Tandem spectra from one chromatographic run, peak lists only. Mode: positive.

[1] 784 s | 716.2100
283.238	6
285.206	100
309.199	42
311.279	5
518.353	16
519.373	34
535.703	7
536.434	20
537.318	52
612.192	7
681.434	8
697.288	6
698.404	12
699.158	8

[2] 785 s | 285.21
81.066	42
88.958	8
95.061	48
97.032	26
109.007	54
111.105	32
123.108	26
136.938	6
145.067	8
151.042	6
192.135	7
193.221	7
211.073	44
229.113	100

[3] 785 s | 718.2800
285.204	100
286.191	25
309.206	14
310.226	13
311.185	40
520.398	17
521.547	22
537.106	5
538.135	42
539.163	49
682.250	8
699.181	5
700.154	8
700.953	5

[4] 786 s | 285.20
81.043	24
82.935	10
95.065	59
96.106	15
97.104	17
103.014	18
108.981	73
109.924	12
111.051	37
123.119	46
137.082	11
211.221	47
229.236	100
230.171	32

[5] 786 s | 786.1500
239.205	12
257.095	12
331.217	86
332.217	44
333.263	45
588.415	15
589.481	12
605.375	84
606.414	100
607.458	59
749.369	26
750.387	26
767.108	19
768.247	17

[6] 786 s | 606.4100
175.144	29
241.272	37
257.131	26
331.198	100
332.211	33
333.230	40
513.360	94
514.350	76
515.448	81
523.439	31
531.255	33
587.434	72
588.593	39
589.533	32

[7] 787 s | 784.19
239.192	7
257.209	11
329.311	4
331.166	74
333.296	6
493.340	5
495.377	7
513.441	9
587.412	17
605.350	100
731.511	5
749.334	29
766.538	7
767.322	7

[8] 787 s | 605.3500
181.150	21
213.225	22
237.021	31
239.249	25
241.217	26
255.231	35
257.045	57
331.266	85
333.267	24
469.352	24
495.454	25
513.262	100
531.491	25
587.486	93

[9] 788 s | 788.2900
331.139	11
332.218	6
333.237	45
334.214	36
335.260	7
515.265	12
516.340	9
590.441	12
607.408	26
608.423	100
609.399	6
752.362	22
769.471	10
770.319	9

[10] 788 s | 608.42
241.151	20
243.125	14
258.153	13
259.154	12
331.048	12
333.259	19
334.298	19
335.302	12
336.296	19
515.278	28
516.300	61
534.396	17
589.803	21
590.497	100

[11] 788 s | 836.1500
333.285	16
483.214	11
627.253	17
641.189	45
667.321	16
729.180	100
747.244	42
765.263	23
766.302	12
801.294	61
816.351	19
817.342	41
818.532	13
819.241	38

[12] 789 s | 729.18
201.125	7
329.120	13
383.346	5
401.104	47
418.991	2
511.298	9
529.196	38
583.530	5
601.321	100
702.441	3
709.428	2
711.247	54

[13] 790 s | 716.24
283.192	10
285.246	100
309.193	43
518.424	25
519.491	38
535.308	10
536.415	35
537.205	45
575.544	9
612.276	9
655.111	10
697.409	10
698.387	11
699.357	8

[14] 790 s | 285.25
80.967	28
89.010	14
95.047	100
97.088	47
103.137	17
108.966	51
111.104	45
113.005	10
123.039	62
137.108	65
145.050	16
158.921	18
192.057	9
211.045	87

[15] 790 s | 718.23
285.162	100
286.246	37
309.187	21
310.155	21
311.302	36
497.260	6
520.477	23
521.441	13
536.980	10
538.078	52
539.095	43
682.286	8
699.305	11
700.444	10

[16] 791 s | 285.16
81.000	44
83.038	9
95.016	61
97.041	36
102.953	11
109.106	63
110.071	13
111.015	21
123.068	38
137.097	37
211.045	63
212.207	30
229.186	100
230.215	52

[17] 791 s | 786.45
331.139	32
332.173	19
333.215	71
335.228	10
515.381	10
588.477	7
589.392	14
605.400	10
606.409	43
607.388	100
750.351	14
751.442	22
768.152	8
769.137	9

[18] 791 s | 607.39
213.205	14
239.193	12
257.216	18
259.312	16
291.239	13
331.321	24
333.219	59
335.368	19
497.484	28
514.593	22
515.371	43
533.461	23
588.458	23
589.470	100

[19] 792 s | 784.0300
239.206	6
257.095	10
329.294	4
331.169	74
333.161	6
495.446	4
509.416	4
513.361	9
587.322	15
605.399	100
749.357	28
764.995	6
766.055	10
767.092	12

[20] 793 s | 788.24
331.182	16
332.179	10
333.232	67
334.250	35
515.241	14
516.463	9
589.505	9
590.529	12
607.406	52
608.414	100
751.330	15
752.423	23
769.492	10
770.332	10

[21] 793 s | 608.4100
239.286	28
241.130	24
255.216	23
257.184	26
331.231	35
333.320	46
334.346	27
335.305	19
515.497	54
516.442	52
534.447	38
580.485	20
589.646	71
590.480	100

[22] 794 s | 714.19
517.287	23
535.405	17
601.363	19
612.318	48
653.320	27
655.068	25
669.377	30
670.183	26
681.171	20
682.174	22
683.181	29
694.807	33
695.614	100
696.450	64

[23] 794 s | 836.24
401.310	12
529.239	14
601.313	13
628.319	11
641.131	29
729.164	100
747.081	47
765.355	14
766.371	12
800.670	11
801.367	61
816.568	17
817.439	22
819.205	41

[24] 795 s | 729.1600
201.058	8
311.175	4
329.193	8
383.199	10
401.197	79
419.019	3
511.115	10
529.224	44
583.375	9
601.312	100
619.232	3
667.438	5
693.357	3
711.244	52

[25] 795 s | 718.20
285.192	100
286.276	44
309.207	27
310.236	21
311.212	36
520.417	31
521.516	19
537.043	19
537.954	43
538.649	41
539.368	19
682.549	9
699.360	16
700.330	12

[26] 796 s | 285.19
81.047	30
83.025	14
94.974	71
98.077	9
109.090	42
110.968	22
123.065	38
137.070	24
193.041	9
194.143	10
211.023	57
212.021	13
229.230	100
230.243	17

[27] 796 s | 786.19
239.106	13
257.110	14
331.156	88
332.241	39
333.270	82
515.456	14
589.453	21
605.388	57
606.366	88
607.392	100
749.350	13
750.399	29
751.370	24
767.696	18

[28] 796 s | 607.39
239.161	25
241.101	29
255.179	27
257.046	47
331.141	48
332.868	38
435.416	24
483.473	23
496.348	26
497.469	32
514.038	38
515.215	100
588.581	44
589.493	95

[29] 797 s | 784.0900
239.190	13
257.192	14
331.212	72
333.255	9
495.227	8
509.364	9
587.533	15
589.147	8
605.315	100
749.426	32
764.716	8
765.437	14
766.289	12
767.169	14

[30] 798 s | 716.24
283.140	8
285.223	100
309.197	38
311.285	5
518.330	12
519.464	32
535.616	8
536.719	33
537.435	23
655.225	5
681.433	10
697.283	6
698.287	7
699.040	10

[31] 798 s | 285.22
80.950	36
95.046	73
97.128	24
103.137	7
109.088	56
111.046	17
123.155	33
131.068	10
137.155	13
145.019	5
193.178	14
209.072	5
211.072	45
229.204	100

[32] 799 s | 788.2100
331.260	16
332.224	9
333.205	59
334.204	35
515.237	9
516.386	8
590.480	12
607.425	41
608.382	100
609.433	9
751.339	8
752.395	18
769.476	10
770.403	8

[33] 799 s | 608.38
239.269	41
241.194	33
259.127	29
332.308	54
333.217	62
334.292	47
335.290	35
336.279	63
498.362	62
515.460	74
516.510	71
534.423	37
589.435	58
590.478	100

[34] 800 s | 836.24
401.248	11
601.250	19
619.193	10
641.213	29
642.142	11
729.191	100
747.013	54
766.296	18
799.438	13
801.195	80
816.412	16
817.312	35
818.368	17
819.171	42

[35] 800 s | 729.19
201.058	5
311.009	6
329.067	13
383.305	3
401.158	65
419.271	3
511.258	14
529.049	52
547.013	2
583.157	11
601.234	100
692.988	5
709.831	2
711.285	53

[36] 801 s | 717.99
283.313	5
285.165	100
286.310	16
309.214	41
310.209	9
311.313	10
519.371	26
520.447	10
536.494	12
537.214	51
538.336	14
681.395	12
698.430	8
699.109	16

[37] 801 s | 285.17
81.037	32
83.013	13
95.046	61
97.019	20
103.047	10
109.044	42
111.050	30
123.046	47
137.122	17
173.110	7
211.045	33
212.022	7
229.128	100
230.161	16

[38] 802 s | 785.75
239.220	10
257.121	10
329.246	6
331.165	89
332.176	13
333.243	10
513.419	9
587.387	16
605.345	100
606.392	37
749.347	29
750.405	9
766.419	12
767.351	15

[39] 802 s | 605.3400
197.068	18
227.008	20
239.236	19
257.077	44
291.335	20
331.214	58
333.220	25
495.414	42
513.468	80
514.384	30
531.452	31
563.158	24
587.554	100
588.394	26

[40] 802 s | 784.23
257.062	20
331.190	72
509.406	41
510.461	23
523.386	36
537.466	55
589.162	24
605.364	100
725.207	82
749.507	27
752.387	23
765.257	70
766.329	57
767.395	29

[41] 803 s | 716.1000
285.256	73
309.194	35
518.383	31
519.427	25
536.548	53
537.491	34
612.164	100
613.315	24
655.135	46
656.229	31
683.236	32
696.470	30
697.363	37
698.275	41

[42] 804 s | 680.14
262.122	23
263.278	19
310.190	14
453.328	30
500.555	27
621.378	33
623.093	16
635.343	27
647.573	18
648.837	33
660.419	18
661.425	50
662.394	22
663.366	100

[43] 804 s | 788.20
331.139	17
333.237	68
334.258	30
515.346	10
516.328	9
589.406	11
590.487	14
607.386	72
608.504	100
751.359	19
752.406	17
755.365	10
768.642	15
769.583	18

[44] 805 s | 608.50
241.090	31
257.210	47
258.244	24
331.285	25
333.231	61
334.097	23
335.279	28
498.257	55
515.403	40
516.455	100
533.469	32
552.510	25
589.449	76
590.461	86

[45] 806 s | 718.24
285.156	100
286.192	30
309.193	13
310.202	14
311.307	44
519.449	4
520.410	17
521.444	17
538.026	50
539.130	48
682.403	6
699.478	9
700.299	11
701.146	4

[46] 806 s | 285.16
79.036	7
81.111	33
95.047	54
96.063	7
97.004	13
102.956	11
108.993	38
110.983	15
117.147	16
123.071	24
137.092	34
211.048	37
229.146	100
230.118	18

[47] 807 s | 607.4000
241.204	47
259.039	76
297.006	33
331.183	64
333.352	91
335.163	34
487.455	42
497.358	44
514.505	73
515.454	100
523.372	36
533.220	44
588.436	62
589.564	95

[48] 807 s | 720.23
285.237	69
286.248	46
311.242	38
312.288	36
467.278	4
469.308	9
521.405	9
522.516	29
538.375	8
539.185	36
540.120	100
684.417	5
701.747	16
703.433	6

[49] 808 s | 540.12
219.872	3
229.111	8
230.080	3
237.255	6
238.013	5
255.229	5
256.147	2
285.229	42
286.191	34
311.209	46
312.278	31
508.753	2
521.539	45
522.410	100

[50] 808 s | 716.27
285.202	100
309.288	43
311.368	6
518.416	6
519.460	30
536.385	27
537.271	40
612.282	6
655.271	8
680.671	6
681.512	8
697.327	6
698.153	6
699.064	11

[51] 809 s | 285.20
80.943	32
82.920	10
85.094	25
95.006	91
97.131	23
103.069	10
108.999	71
110.982	23
123.056	37
136.995	33
173.098	8
193.249	23
211.082	45
229.187	100

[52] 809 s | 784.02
495.353	33
509.305	100
510.516	27
523.464	62
537.387	71
589.050	35
605.355	33
684.621	50
747.535	28
750.524	38
751.503	28
764.447	49
765.323	88
766.380	56

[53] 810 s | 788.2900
331.084	13
332.331	12
333.247	53
334.217	39
515.295	9
516.428	8
590.409	15
607.554	44
608.439	100
609.499	10
752.412	25
755.309	6
769.363	9
770.251	10

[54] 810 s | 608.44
213.023	12
241.303	14
331.281	22
333.290	49
334.350	25
335.352	21
350.273	17
498.385	14
515.601	21
516.420	47
534.489	31
589.374	24
590.486	100
591.449	13

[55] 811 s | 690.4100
432.383	38
452.861	92
587.852	26
616.249	62
629.438	67
630.562	74
631.310	24
657.187	100
658.292	23
661.240	44
671.317	88
672.462	72
673.353	24
674.281	57

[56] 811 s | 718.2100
285.202	100
286.292	44
309.204	25
310.230	16
311.263	30
519.465	9
520.467	28
521.467	11
537.279	25
538.273	52
539.231	23
682.441	9
699.243	6
699.993	10

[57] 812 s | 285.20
79.075	8
80.920	25
83.041	9
95.019	69
96.035	13
97.032	20
108.986	36
110.050	11
111.025	28
136.994	22
211.028	34
212.163	12
229.160	100
230.215	19

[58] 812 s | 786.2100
331.143	36
332.141	14
333.290	62
335.292	8
497.470	8
515.449	8
589.454	12
605.423	15
606.410	43
607.445	100
750.325	9
751.318	20
767.484	9
768.555	11

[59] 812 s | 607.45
241.115	25
257.057	35
259.085	41
267.021	22
331.288	46
333.322	49
363.384	38
419.439	23
485.454	25
497.368	32
514.600	45
515.469	100
533.332	31
589.498	95

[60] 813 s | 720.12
285.200	100
286.207	45
311.224	72
312.293	35
467.250	7
469.401	10
521.460	17
522.426	25
538.352	14
539.118	98
540.198	99
684.480	9
700.810	26
701.792	12

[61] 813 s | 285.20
81.034	31
82.003	10
95.104	64
96.101	18
97.120	25
108.947	34
109.904	16
111.133	13
123.072	100
124.048	9
137.060	34
212.238	23
229.202	71
230.147	25

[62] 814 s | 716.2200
283.193	8
285.188	100
309.231	48
518.410	25
519.464	33
535.480	8
536.394	41
537.336	45
612.209	12
655.131	17
680.142	10
697.392	9
698.364	8
699.219	8

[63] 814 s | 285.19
80.895	37
83.063	11
85.039	9
94.935	94
97.096	11
103.027	12
109.132	51
111.059	15
122.886	63
137.059	28
151.037	9
211.202	48
229.215	100
268.249	13

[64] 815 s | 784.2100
331.153	58
495.379	38
509.442	71
523.448	52
537.468	83
586.556	30
589.119	33
604.353	41
605.458	100
684.496	43
725.272	79
764.926	89
765.697	45
766.518	46

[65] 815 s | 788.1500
331.173	20
332.391	13
333.217	77
334.178	33
335.265	12
515.393	12
589.349	13
590.423	16
607.386	72
608.443	100
751.411	15
752.390	19
769.272	16
770.350	8

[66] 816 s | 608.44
241.254	16
333.238	49
334.268	35
335.334	16
336.234	19
497.482	30
498.503	18
515.356	42
516.468	58
533.459	21
534.548	22
551.409	16
589.426	52
590.507	100

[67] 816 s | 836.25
333.293	21
627.199	29
628.366	33
641.198	73
642.272	21
729.249	85
747.125	37
765.169	28
766.206	27
799.538	26
801.373	57
817.252	100
818.572	26
819.240	37

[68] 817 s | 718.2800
285.201	100
286.218	31
309.209	18
310.231	17
311.202	40
519.390	6
520.460	20
521.453	21
537.099	11
538.266	58
539.307	40
682.456	11
699.473	8
700.275	13

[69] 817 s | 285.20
81.081	48
82.980	14
95.074	86
96.977	30
102.988	15
109.054	74
111.016	23
123.082	59
124.045	15
137.107	31
211.090	50
212.129	21
229.207	100
230.164	37

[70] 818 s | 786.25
257.094	6
331.167	24
332.231	12
333.311	62
335.249	9
515.430	8
589.518	11
605.356	6
606.401	25
607.419	100
750.320	7
751.396	16
754.512	6
769.262	7

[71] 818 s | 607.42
239.160	26
241.187	26
257.047	20
331.290	46
333.217	44
335.297	29
377.235	17
497.303	30
514.410	28
515.459	62
523.449	13
533.455	35
588.519	31
589.529	100

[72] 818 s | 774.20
469.359	12
507.014	10
561.346	13
579.372	40
597.374	12
611.541	10
639.405	29
681.300	10
695.378	10
713.330	13
741.418	17
755.296	100
756.161	21
756.966	20

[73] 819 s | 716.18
285.323	100
309.238	45
518.302	29
519.530	36
535.348	10
536.405	42
537.284	59
612.173	42
613.239	18
655.192	29
680.121	10
681.552	12
697.457	17
698.524	21

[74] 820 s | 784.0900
509.394	100
523.379	79
537.480	76
589.240	47
605.464	47
643.881	32
684.538	66
685.585	44
725.204	52
751.569	40
764.602	59
765.373	95
766.463	65
767.555	35

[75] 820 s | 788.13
331.182	23
332.372	10
333.239	86
334.212	33
335.250	12
515.401	11
589.359	11
590.439	16
607.384	100
608.460	98
751.346	24
752.435	20
769.262	16
770.180	10

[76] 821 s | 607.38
237.076	28
243.301	29
257.141	32
259.186	35
331.161	34
333.202	48
334.191	35
335.368	34
497.420	52
498.441	29
515.315	85
516.372	70
589.282	71
590.457	100

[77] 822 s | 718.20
285.203	100
286.243	42
309.293	28
310.276	22
311.290	24
519.470	7
520.470	23
521.545	10
536.827	14
537.814	45
538.468	17
539.215	31
698.614	6
699.378	11

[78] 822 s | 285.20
81.020	36
85.095	17
88.972	17
95.079	54
97.066	43
109.089	57
111.013	22
123.113	63
124.095	15
137.063	23
211.119	33
212.238	17
229.141	100
230.224	40

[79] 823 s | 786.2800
305.255	9
331.137	25
332.242	11
333.198	65
335.292	8
515.500	9
589.470	16
605.460	6
606.420	21
607.420	100
750.329	10
751.341	21
768.330	8
769.188	7

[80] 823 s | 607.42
241.240	30
243.257	20
255.195	27
257.237	64
259.264	28
267.201	25
333.334	46
335.338	35
497.299	43
514.402	24
515.455	100
533.470	30
588.514	38
589.426	94

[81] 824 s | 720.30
285.166	42
286.280	29
311.237	32
312.214	24
467.294	4
469.377	9
493.311	5
521.571	6
522.398	21
539.943	100
684.439	6
701.493	12
702.228	4
703.410	4

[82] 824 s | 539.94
211.143	13
212.140	4
229.100	14
237.158	6
255.268	13
285.251	42
286.305	42
311.091	56
312.268	46
466.390	4
480.182	7
483.345	5
521.673	42
522.507	100

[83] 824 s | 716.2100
285.227	100
309.221	48
518.274	17
519.519	36
536.487	42
537.354	51
612.162	96
613.254	42
655.058	24
683.207	25
696.795	18
697.576	19
698.497	22
699.469	17

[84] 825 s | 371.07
116.921	4
194.920	46
203.016	4
237.046	3
252.904	4
268.825	9
287.018	3
294.925	16
310.998	28
313.092	3
314.147	16
328.930	100
352.895	35
355.168	3

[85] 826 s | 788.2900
331.205	10
332.334	9
333.233	38
334.235	32
515.284	8
516.447	7
590.406	14
607.495	29
608.421	100
609.410	6
752.414	15
754.850	7
755.684	9
770.249	11

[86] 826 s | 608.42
259.303	17
330.964	17
333.242	48
334.201	29
335.182	31
487.526	23
498.468	38
515.511	32
516.500	63
517.497	45
534.436	32
589.422	22
590.476	100
591.517	57

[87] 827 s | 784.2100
331.155	100
509.433	82
523.449	37
537.520	53
589.119	26
604.359	43
605.380	98
725.321	42
749.497	34
751.316	39
752.352	37
765.431	93
766.550	49
767.384	28

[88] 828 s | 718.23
285.217	100
286.218	36
309.197	23
310.274	24
311.242	34
519.417	8
520.430	21
521.449	20
537.369	10
538.210	55
539.188	36
682.362	12
699.205	7
700.114	10

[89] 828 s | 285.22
81.028	29
84.947	12
88.996	7
94.922	54
102.968	9
109.048	35
111.074	20
123.039	51
137.099	28
151.126	7
193.223	13
211.087	38
229.266	100
230.260	24

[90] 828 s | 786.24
331.110	26
332.307	12
333.204	65
515.436	10
589.441	11
605.375	8
606.421	22
607.395	100
750.520	9
751.470	22
754.455	7
767.608	9
768.591	7
769.304	7

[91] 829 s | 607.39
213.024	20
257.254	35
259.153	50
297.284	28
331.205	37
333.213	26
335.264	19
491.447	20
497.265	21
509.539	26
514.289	51
515.347	65
588.332	41
589.388	100

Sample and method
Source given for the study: Uncultured marine microbial community
MS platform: LTQ
This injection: method: positive ionization, LTQ; setting: water column depth 140 m; material: marine particulate organic matter; extract: intact polar lipids
Study: Intact Polar Lipids from Marine Particulate Org Surface
